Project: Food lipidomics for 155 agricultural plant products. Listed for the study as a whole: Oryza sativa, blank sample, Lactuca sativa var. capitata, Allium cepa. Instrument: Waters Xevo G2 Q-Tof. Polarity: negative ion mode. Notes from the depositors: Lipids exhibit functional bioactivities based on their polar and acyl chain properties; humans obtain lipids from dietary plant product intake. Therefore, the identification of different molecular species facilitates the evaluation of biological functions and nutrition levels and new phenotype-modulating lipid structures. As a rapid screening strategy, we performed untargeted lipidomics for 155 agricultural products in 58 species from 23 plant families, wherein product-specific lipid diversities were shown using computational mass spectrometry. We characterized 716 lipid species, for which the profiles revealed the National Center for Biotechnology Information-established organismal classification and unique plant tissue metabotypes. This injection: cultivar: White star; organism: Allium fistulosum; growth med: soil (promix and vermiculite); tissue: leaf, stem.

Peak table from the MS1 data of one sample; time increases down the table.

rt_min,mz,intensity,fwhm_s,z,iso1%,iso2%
0.06,136.865,2.4e2,2,-,-,-
0.06,141.871,2.2e2,4,-,-,-
0.06,182.922,2.5e2,3,-,-,-
0.06,261.897,5.8e2,1,-,-,-
0.06,305.936,2.6e2,3,-,-,-
0.07,256.959,2.8e2,2,-,-,-
0.07,206.974,5.9e2,3,-,-,-
0.07,180.924,3.6e2,2,-,-,-
0.07,136.859,2.7e2,3,-,-,-
0.07,197.804,2.4e2,2,-,-,-
0.08,257.821,3.7e2,3,-,-,-
0.08,299.001,2.9e2,3,-,-,-
0.09,276.745,2.3e2,3,-,-,-
0.09,180.926,3.4e2,5,-,-,-
0.09,178.977,2.8e2,4,-,-,-
0.10,187.862,3.6e2,2,-,-,-
0.10,253.000,2.5e2,2,-,-,-
0.11,162.833,4.4e2,2,-,-,-
0.11,100.934,2.7e2,1,-,-,-
0.11,136.863,1.9e2,1,-,-,-
0.12,322.715,3.8e2,5,-,-,-
0.12,162.839,5.4e2,3,-,-,-
0.13,197.811,4.4e2,2,-,-,-
0.14,180.841,7.5e2,7,-,-,-
0.14,127.874,3.8e2,1,-,-,-
0.14,195.809,3.4e2,3,-,-,-
0.14,180.921,5.8e2,3,-,-,-
0.14,257.818,3.7e2,4,-,-,-
0.14,255.823,3.0e2,3,-,-,-
0.14,123.058,2.7e2,2,-,-,-
0.14,276.741,2.4e2,2,-,-,-
0.15,320.715,4.1e2,3,-,-,-
0.15,320.721,5.0e2,2,-,-,-
0.15,263.889,3.9e2,4,-,-,-
0.15,187.862,3.8e2,3,-,-,-
0.16,322.721,3.7e2,3,-,-,-
0.16,160.842,3.6e2,3,-,-,-
0.16,142.883,2.6e2,2,-,-,-
0.17,132.869,4.6e2,6,-,-,-
0.17,134.865,4.4e2,4,-,-,-
0.17,137.006,3.0e2,2,-,-,-
0.17,261.891,2.7e2,3,-,-,-
0.18,313.968,2.4e2,1,-,-,-
0.18,125.872,2.1e2,3,-,-,-
0.19,324.710,2.9e2,1,-,-,-
0.19,256.954,2.4e2,2,-,-,-
0.19,295.043,2.3e2,3,-,-,-
0.20,274.742,2.8e2,2,-,-,-
0.21,221.842,8.2e2,3,-,-,-
0.21,320.719,3.6e2,1,-,-,-
0.21,318.719,3.0e2,1,-,-,-
0.21,162.838,2.9e2,2,-,-,-
0.21,100.933,5.2e2,2,-,-,-
0.22,180.838,7.9e2,2,-,-,-
0.22,252.998,2.4e2,1,-,-,-
0.22,206.974,3.9e2,3,-,-,-
0.23,109.043,8.3e2,4,-,-,-
0.23,252.835,6.6e2,1,-,-,-
0.23,110.957,5.9e2,3,-,-,-
0.24,384.862,7.9e2,2,-,-,-
0.24,217.050,6.7e2,3,-,-,-
0.24,609.146,6.4e2,2,-,-,-
0.24,162.939,5.1e2,2,-,-,-
0.24,669.446,1.9e2,4,-,-,-
0.26,114.991,7.3e2,4,-,-,-
0.26,128.958,6.4e2,3,-,-,-
0.26,145.032,5.0e2,2,-,-,-
0.26,145.951,4.3e2,4,-,-,-
0.27,158.985,6.8e2,4,-,-,-
0.27,119.035,4.0e2,2,-,-,-
0.27,265.077,3.8e2,3,-,-,-
0.27,115.006,3.3e2,2,-,-,-
0.27,144.884,3.3e2,5,-,-,-
0.27,194.051,2.4e2,3,-,-,-
0.28,160.976,3.7e2,2,-,-,-
0.28,168.988,3.0e2,3,-,-,-
0.28,334.903,2.6e2,3,-,-,-
0.28,609.139,7.0e2,4,-,-,-
0.28,184.993,6.6e2,3,-,-,-
0.28,111.009,4.7e2,4,-,-,-
0.28,487.146,4.3e2,3,-,-,-
0.28,145.061,4.3e2,5,-,-,-
0.28,366.108,3.4e2,2,-,-,-
0.28,174.957,3.2e2,6,-,-,-
0.28,448.104,2.8e2,3,-,-,-
0.28,231.033,1.9e2,4,-,-,-
0.29,385.187,7.7e2,4,-,-,-
0.29,433.199,6.9e2,3,-,-,-
0.29,145.014,5.8e2,3,-,-,-
0.29,495.018,3.5e2,3,-,-,-
0.29,145.030,3.4e2,3,-,-,-
0.29,237.026,2.7e2,4,-,-,-
0.29,429.169,2.6e2,5,-,-,-
0.29,163.042,2.1e2,5,-,-,-
0.29,180.062,2.0e2,4,-,-,-
0.29,129.020,8.0e2,5,-,-,-
0.29,138.990,6.1e2,3,-,-,-
0.29,100.936,6.0e2,4,-,-,-
0.29,125.027,2.6e2,2,-,-,-
0.29,153.025,2.3e2,5,-,-,-
